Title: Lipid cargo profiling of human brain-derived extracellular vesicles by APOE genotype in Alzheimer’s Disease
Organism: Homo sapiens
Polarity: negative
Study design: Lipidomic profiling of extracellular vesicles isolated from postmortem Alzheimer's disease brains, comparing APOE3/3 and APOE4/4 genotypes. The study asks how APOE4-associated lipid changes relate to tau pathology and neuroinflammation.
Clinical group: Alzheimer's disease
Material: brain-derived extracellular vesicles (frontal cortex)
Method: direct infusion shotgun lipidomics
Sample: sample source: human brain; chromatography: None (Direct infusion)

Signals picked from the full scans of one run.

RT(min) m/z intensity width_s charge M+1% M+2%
0.03 875.613 8.1e4 10 - - -
0.03 930.535 7.4e4 10 - - -
0.04 860.594 8.1e4 18 - - -
0.04 777.566 7.0e4 3 - - -
0.04 845.538 6.6e4 15 - - -
0.04 823.532 6.6e4 24 - - -
0.04 715.511 6.4e4 4 - - -
0.04 682.508 6.0e4 15 - - -
0.05 865.574 7.7e4 4 - - -
0.05 630.207 7.7e4 3 - - -
0.05 856.499 7.1e4 9 - - -
0.05 850.559 6.7e4 3 - - -
0.05 889.581 6.5e4 3 - - -
0.05 662.368 6.3e4 8 - - -
0.05 838.525 6.2e4 3 - - -
0.05 866.521 6.1e4 3 - - -
0.06 830.555 7.9e4 13 - - -
0.06 769.519 6.9e4 6 - - -
0.06 854.936 6.7e4 4 - - -
0.06 880.610 6.4e4 4 - - -
0.06 578.347 6.2e4 5 - - -
0.06 671.467 6.2e4 5 - - -
0.07 881.521 6.8e4 10 - - -
0.07 845.611 6.4e4 6 - - -
0.07 820.935 5.2e4 5 - - -
0.07 828.575 4.4e4 4 - - -
0.08 827.521 6.9e4 9 - - -
0.08 756.555 6.3e4 4 - - -
0.09 746.511 7.9e4 29 - - -
0.10 718.540 6.5e4 5 - - -
0.10 634.373 6.2e4 8 - - -
0.10 931.638 7.1e4 5 - - -
0.10 756.519 6.8e4 7 - - -
0.10 632.357 6.1e4 4 - - -
0.12 594.379 6.7e4 6 - - -
0.12 754.576 6.7e4 4 - - -
0.12 847.664 5.3e4 6 - - -
0.13 780.517 6.3e4 4 - - -
0.13 807.503 6.3e4 7 - - -
0.13 777.566 5.9e4 5 - - -
0.13 947.515 5.7e4 4 - - -
0.13 584.518 5.6e4 4 - - -
0.13 838.526 5.5e4 3 - - -
0.14 660.554 8.0e4 10 - - -
0.14 965.561 7.4e4 12 - - -
0.14 637.355 7.0e4 12 - - -
0.14 676.948 6.9e4 6 - - -
0.14 865.503 6.7e4 2 - - -
0.14 854.503 6.6e4 6 - - -
0.14 850.558 6.5e4 2 - - -
0.14 724.487 6.4e4 4 - - -
0.14 866.660 6.3e4 8 - - -
0.14 845.631 6.0e4 5 - - -
0.14 810.494 5.6e4 5 - - -
0.14 634.949 5.1e4 4 - - -
0.15 652.384 7.3e4 12 - - -
0.15 618.342 6.6e4 9 - - -
0.15 610.373 5.7e4 5 - - -
0.17 682.395 7.0e4 9 - - -
0.17 798.530 7.7e4 5 - - -
0.17 584.952 6.3e4 5 - - -
0.17 830.593 6.3e4 6 - - -
0.17 765.527 5.5e4 9 - - -
0.18 560.455 7.5e4 7 - - -
0.18 737.495 6.4e4 5 - - -
0.18 876.652 6.4e4 4 - - -
0.19 863.612 6.0e4 18 - - -
0.20 614.529 7.2e4 4 - - -
0.20 771.518 7.0e4 3 - - -
0.20 701.495 6.4e4 3 - - -
0.21 614.492 5.7e4 5 - - -
0.22 890.603 7.2e4 6 - - -
0.22 699.479 6.8e4 4 - - -
0.22 743.443 6.8e4 4 - - -
0.22 819.554 5.9e4 3 - - -
0.23 914.541 6.1e4 19 - - -
0.23 572.501 4.7e4 9 - - -
0.23 858.550 5.7e4 6 - - -
0.24 850.556 5.1e4 6 - - -
0.25 632.492 7.1e4 15 - - -
0.25 807.503 7.1e4 8 - - -
0.25 724.487 6.1e4 11 2 91 -
0.26 584.518 7.1e4 8 - - -
0.26 769.519 7.0e4 16 - - -
0.26 827.522 6.5e4 3 - - -
0.26 805.504 6.3e4 3 - - -
0.26 636.388 5.6e4 4 - - -
0.27 876.652 7.1e4 10 - - -
0.27 870.551 6.9e4 15 - - -
0.27 909.640 4.8e4 7 - - -
0.28 781.572 7.6e4 2 - - -
0.28 811.569 6.2e4 3 - - -
0.28 557.321 6.0e4 5 - - -
0.28 899.511 5.3e4 4 - - -
0.29 828.504 8.2e4 4 - - -
0.29 622.337 8.0e4 18 - - -
0.30 866.659 7.0e4 14 - - -
0.30 762.507 6.3e4 8 - - -
0.30 837.625 6.0e4 8 - - -
0.30 634.373 5.8e4 12 - - -
0.30 881.521 5.4e4 5 - - -
0.30 638.368 7.9e4 17 - - -
0.30 607.935 7.9e4 3 - - -
0.30 812.581 7.5e4 23 - - -
0.30 846.623 6.5e4 6 - - -
0.30 931.639 6.3e4 3 - - -
0.30 835.647 6.3e4 7 - - -
0.30 914.505 6.2e4 22 - - -
0.30 591.403 5.3e4 8 - - -
0.31 866.520 7.7e4 15 - - -
0.31 832.609 7.6e4 7 - - -
0.31 806.533 6.2e4 6 - - -
0.31 614.529 5.4e4 3 - - -
0.32 834.564 5.6e4 3 - - -
0.32 965.562 5.1e4 5 - - -
0.33 826.560 8.1e4 21 - - -
0.33 660.554 7.9e4 26 - - -
0.33 729.490 6.1e4 7 - - -
0.33 661.547 6.0e4 8 - - -
0.37 880.610 7.2e4 9 - - -
0.37 821.518 4.7e4 4 - - -
0.37 681.524 7.1e4 6 - - -
0.37 782.548 6.0e4 7 - - -
0.38 865.504 5.3e4 4 - - -
0.39 728.496 8.1e4 15 - - -
0.39 724.989 7.1e4 6 - - -
0.39 728.514 6.5e4 5 - - -
0.39 565.334 6.2e4 7 - - -
0.39 718.539 6.1e4 7 - - -
0.39 828.578 5.6e4 5 - - -
0.39 973.839 5.6e4 4 - - -
0.39 809.938 4.9e4 4 - - -
0.39 781.573 4.6e4 4 - - -
0.40 878.667 7.8e4 12 - - -
0.40 739.005 6.3e4 4 - - -
0.40 636.388 5.3e4 5 - - -
0.40 896.493 5.2e4 4 - - -
0.40 859.628 5.2e4 4 - - -
0.41 828.505 7.9e4 5 - - -
0.41 742.334 7.2e4 4 - - -
0.41 558.314 6.6e4 8 - - -
0.41 762.506 6.0e4 4 - - -
0.41 931.639 5.9e4 7 - - -
0.41 881.520 5.9e4 5 - - -
0.41 950.534 5.4e4 4 - - -
0.41 570.466 5.2e4 4 - - -
0.41 709.442 5.1e4 5 - - -
0.44 637.355 6.9e4 8 - - -
0.45 771.518 6.4e4 6 - - -
0.47 736.405 7.7e4 30 - - -
0.47 652.384 7.7e4 3 - - -
0.47 780.517 7.6e4 23 - - -
0.47 870.551 7.6e4 31 - - -
0.47 678.400 7.5e4 9 - - -
0.47 731.488 7.5e4 5 - - -
0.47 636.389 7.4e4 5 - - -
0.47 614.529 6.9e4 10 - - -
0.47 918.544 6.6e4 10 - - -
0.47 725.514 6.2e4 11 - - -
0.47 804.517 6.0e4 6 - - -
0.47 660.524 5.9e4 3 - - -
0.47 881.501 5.9e4 15 - - -
0.47 674.368 5.5e4 6 - - -
0.48 965.562 8.3e4 5 - - -
0.48 699.981 8.0e4 12 - - -
0.48 867.596 7.8e4 64 - - -
0.48 818.490 7.7e4 14 - - -
0.48 878.668 7.7e4 30 - - -
0.48 696.374 7.6e4 34 - - -
0.48 754.576 7.6e4 25 - - -
0.48 711.498 7.6e4 3 - - -
0.48 930.535 7.4e4 15 - - -
0.48 828.578 7.2e4 8 - - -
0.48 909.642 7.2e4 9 - - -
0.48 724.487 7.2e4 12 - - -
0.48 606.378 7.1e4 7 - - -
0.48 872.531 7.1e4 17 - - -
0.48 676.384 6.9e4 26 - - -
0.48 565.334 6.6e4 37 - - -
0.48 914.586 6.6e4 26 - - -
0.48 782.569 6.5e4 10 - - -
0.48 819.554 6.4e4 4 - - -
0.48 718.394 6.3e4 4 - - -
0.48 557.321 6.3e4 14 - - -
0.48 868.534 6.1e4 8 - - -
0.48 692.379 6.1e4 7 - - -
0.48 835.647 6.1e4 4 - - -
0.48 810.493 6.0e4 6 - - -
0.48 876.652 5.7e4 7 - - -
0.49 756.556 7.7e4 11 - - -
0.49 856.498 7.2e4 31 - - -
0.49 739.005 6.9e4 4 - - -
0.49 850.557 6.7e4 26 - - -
0.51 578.346 7.5e4 19 - - -
0.51 821.518 6.0e4 3 - - -
0.51 832.645 8.0e4 39 - - -
0.51 831.524 7.9e4 9 - - -
0.51 762.507 7.6e4 10 - - -
0.51 837.584 6.7e4 23 - - -
0.51 860.532 6.7e4 4 - - -
0.51 625.945 6.2e4 6 - - -
0.51 919.675 5.1e4 5 - - -
0.52 823.531 6.3e4 10 - - -
0.53 876.589 7.2e4 9 - - -
0.53 728.496 7.0e4 3 - - -
0.53 865.503 6.7e4 6 - - -
0.53 584.518 5.9e4 9 - - -
0.53 601.323 5.7e4 6 - - -
0.53 632.357 5.3e4 9 - - -
0.54 896.492 7.3e4 9 - - -
0.54 728.513 6.6e4 4 - - -
0.54 606.341 6.1e4 6 - - -
0.54 832.609 5.8e4 9 - - -
0.54 842.553 5.6e4 5 - - -
0.54 662.368 4.9e4 5 - - -
0.56 682.508 8.1e4 26 - - -
0.56 711.480 7.3e4 6 - - -
0.56 626.952 5.9e4 5 - - -
0.56 678.436 4.9e4 3 - - -
0.56 725.514 4.5e4 7 - - -
0.57 756.519 7.7e4 20 - - -
0.57 742.333 7.1e4 4 - - -
0.57 702.545 6.3e4 4 - - -
0.58 958.922 6.6e4 5 - - -
0.60 798.531 7.9e4 19 - - -
0.60 636.388 5.4e4 4 - - -
0.60 781.572 5.0e4 6 - - -
0.60 765.528 4.1e4 5 - - -
0.61 881.502 4.7e4 4 - - -
0.62 886.510 5.0e4 4 - - -
0.63 858.929 6.0e4 6 - - -
0.63 813.512 5.0e4 5 - - -
0.64 863.613 5.9e4 8 - - -
0.64 784.512 5.8e4 5 - - -
0.64 965.561 5.6e4 4 - - -
0.64 624.389 5.6e4 6 - - -
0.64 580.363 5.1e4 5 - - -
0.64 648.389 4.5e4 3 - - -
0.64 782.568 4.1e4 4 - - -
0.64 801.512 6.0e4 3 - - -
0.64 622.336 5.7e4 3 - - -
0.64 835.647 4.7e4 3 - - -
0.64 677.492 4.2e4 3 - - -
0.65 827.521 6.3e4 6 - - -
0.65 657.505 5.2e4 7 - - -
0.69 632.492 6.0e4 8 - - -
0.69 591.404 5.6e4 8 - - -
0.69 827.493 5.6e4 5 - - -
0.70 699.479 8.3e4 3 - - -
0.70 678.399 7.2e4 6 - - -
0.70 930.536 6.9e4 5 - - -
0.70 655.564 6.3e4 10 - - -
0.70 890.687 5.9e4 8 - - -
0.70 842.552 5.8e4 5 - - -
0.70 606.378 5.7e4 9 - - -
0.70 597.361 5.6e4 8 - - -
0.70 674.368 5.2e4 4 - - -
0.70 860.657 5.0e4 4 - - -
0.70 601.324 4.6e4 5 - - -
0.70 746.512 4.5e4 6 - - -
0.71 836.945 7.7e4 9 - - -
0.71 675.942 7.3e4 12 - - -
0.71 806.533 7.2e4 6 - - -
0.71 908.926 6.7e4 5 - - -
0.71 678.363 6.6e4 19 - - -
0.71 728.525 6.3e4 12 - - -
0.71 860.531 6.3e4 12 - - -
0.71 965.562 6.0e4 5 - - -
0.71 828.504 6.0e4 7 - - -
0.71 839.642 5.8e4 8 - - -
0.71 756.555 5.5e4 10 - - -
0.71 630.207 5.5e4 10 - - -
0.71 779.520 5.1e4 4 - - -
0.71 826.584 4.8e4 5 - - -
0.75 632.357 5.4e4 6 - - -
0.78 753.506 7.3e4 8 - - -
0.78 788.507 5.9e4 5 - - -
0.78 801.512 5.9e4 5 - - -
0.78 652.480 5.7e4 6 - - -
0.78 890.669 7.4e4 5 - - -
0.78 762.507 6.1e4 4 - - -
0.78 746.512 5.4e4 5 - - -
0.79 780.517 6.7e4 21 - - -
0.79 637.356 5.8e4 6 - - -
0.80 872.530 7.2e4 11 - - -
0.80 821.517 6.0e4 11 - - -
0.80 818.629 5.5e4 4 - - -
0.80 597.361 5.1e4 5 - - -
0.80 860.674 4.9e4 11 - - -
0.81 827.562 8.2e4 18 - - -
0.81 576.955 6.9e4 12 - - -
0.81 842.552 6.4e4 5 - - -
0.81 881.521 5.9e4 6 - - -
0.81 899.512 5.9e4 6 - - -
0.81 715.509 5.7e4 7 - - -
0.82 827.521 8.2e4 9 - - -
0.82 652.383 7.5e4 8 - - -
0.82 819.616 7.2e4 18 - - -
0.82 614.529 7.1e4 6 - - -
0.82 756.518 6.5e4 4 - - -
0.82 925.927 6.4e4 7 - - -
0.82 830.593 6.2e4 16 - - -
0.82 788.583 6.2e4 21 - - -
0.82 865.503 6.1e4 7 - - -
0.82 875.613 5.9e4 11 - - -
0.82 779.521 5.8e4 5 - - -
0.82 760.949 5.1e4 4 - - -
0.83 845.538 7.6e4 4 - - -
0.83 624.352 7.0e4 28 - - -
0.83 737.494 6.9e4 8 - - -
0.83 942.928 6.4e4 14 - - -
0.83 584.518 5.8e4 13 - - -
0.83 784.512 5.7e4 5 - - -
0.84 749.532 7.8e4 5 - - -
0.84 876.652 7.6e4 19 - - -
0.84 654.363 6.9e4 17 - - -
0.84 909.640 6.7e4 7 - - -
0.84 819.520 6.6e4 15 - - -
0.84 636.389 5.9e4 11 - - -
0.84 857.540 5.8e4 6 - - -
0.84 890.534 4.9e4 6 - - -
0.85 826.560 8.2e4 18 - - -
0.85 711.626 6.2e4 12 - - -
0.85 845.611 6.1e4 21 - - -
0.86 782.549 5.9e4 6 - - -
0.86 728.478 5.8e4 6 - - -
0.86 772.514 5.7e4 4 - - -
0.86 632.357 5.2e4 5 - - -
0.87 889.580 7.7e4 4 - - -
0.87 866.520 7.7e4 7 - - -
0.88 916.621 7.4e4 7 - - -
0.88 890.603 7.2e4 5 - - -
0.88 958.922 6.5e4 3 - - -
0.88 828.577 5.2e4 3 - - -
0.88 664.384 4.6e4 5 - - -
0.89 699.479 8.1e4 12 - - -
0.89 965.561 7.6e4 5 - - -
0.89 765.526 6.1e4 4 - - -
0.90 805.503 6.4e4 10 - - -
0.91 818.489 5.4e4 3 - - -
0.91 557.321 5.1e4 5 - - -
0.92 811.547 8.3e4 12 - - -
0.92 735.522 7.7e4 20 - - -
0.92 648.353 7.6e4 19 - - -
0.92 756.556 7.1e4 8 - - -
0.92 661.548 6.6e4 9 - - -
0.92 709.442 6.4e4 17 - - -
0.92 825.933 6.4e4 18 - - -
0.92 863.613 6.3e4 17 - - -
0.92 763.526 6.2e4 15 - - -
0.92 851.527 6.2e4 5 - - -
0.92 601.461 6.1e4 8 - - -
0.92 807.503 5.9e4 5 - - -
0.92 722.513 5.8e4 9 - - -
0.92 591.404 5.5e4 9 - - -
0.92 919.674 5.3e4 5 - - -
0.92 875.613 5.3e4 5 - - -
0.92 947.515 5.2e4 6 - - -
0.92 652.480 4.8e4 5 - - -
0.92 804.517 4.8e4 4 - - -
0.92 914.585 6.4e4 13 - - -
0.92 988.846 5.1e4 6 - - -
0.94 954.844 5.9e4 7 - - -
0.97 749.530 7.2e4 7 - - -
0.97 696.374 7.1e4 7 - - -
0.97 842.552 5.8e4 10 - - -
0.97 601.323 5.0e4 5 - - -
0.97 761.554 4.9e4 5 - - -
0.98 638.368 7.7e4 21 - - -
0.98 960.937 7.7e4 13 - - -
0.98 784.513 7.4e4 13 - - -
0.98 823.531 7.2e4 23 - - -
0.98 653.493 6.4e4 18 - - -
0.98 859.628 6.0e4 11 - - -
0.98 622.336 5.9e4 4 - - -
0.98 782.548 5.9e4 5 - - -
0.98 965.560 5.4e4 4 - - -
0.99 727.529 8.1e4 16 - - -
0.99 846.622 7.3e4 4 - - -
0.99 866.519 6.8e4 6 - - -
0.99 630.207 6.7e4 7 - - -
0.99 908.926 6.1e4 4 - - -
0.99 702.545 6.1e4 11 - - -
0.99 771.518 5.4e4 5 - - -
1.00 753.506 6.8e4 22 - - -
1.00 872.532 6.1e4 5 - - -
1.00 666.399 5.1e4 3 - - -
1.00 728.479 4.5e4 4 - - -
1.01 798.530 8.1e4 12 - - -
1.01 893.538 5.8e4 6 - - -
1.01 594.379 5.0e4 2 - - -
1.02 729.564 7.3e4 27 - - -
1.02 660.554 6.7e4 15 - - -
1.02 637.355 6.4e4 10 - - -
1.02 914.505 6.4e4 7 - - -
1.02 724.487 6.3e4 6 - - -
1.02 902.545 5.9e4 3 - - -
1.02 725.514 5.8e4 10 - - -
1.02 746.511 5.6e4 16 - - -
1.02 584.518 5.5e4 6 - - -
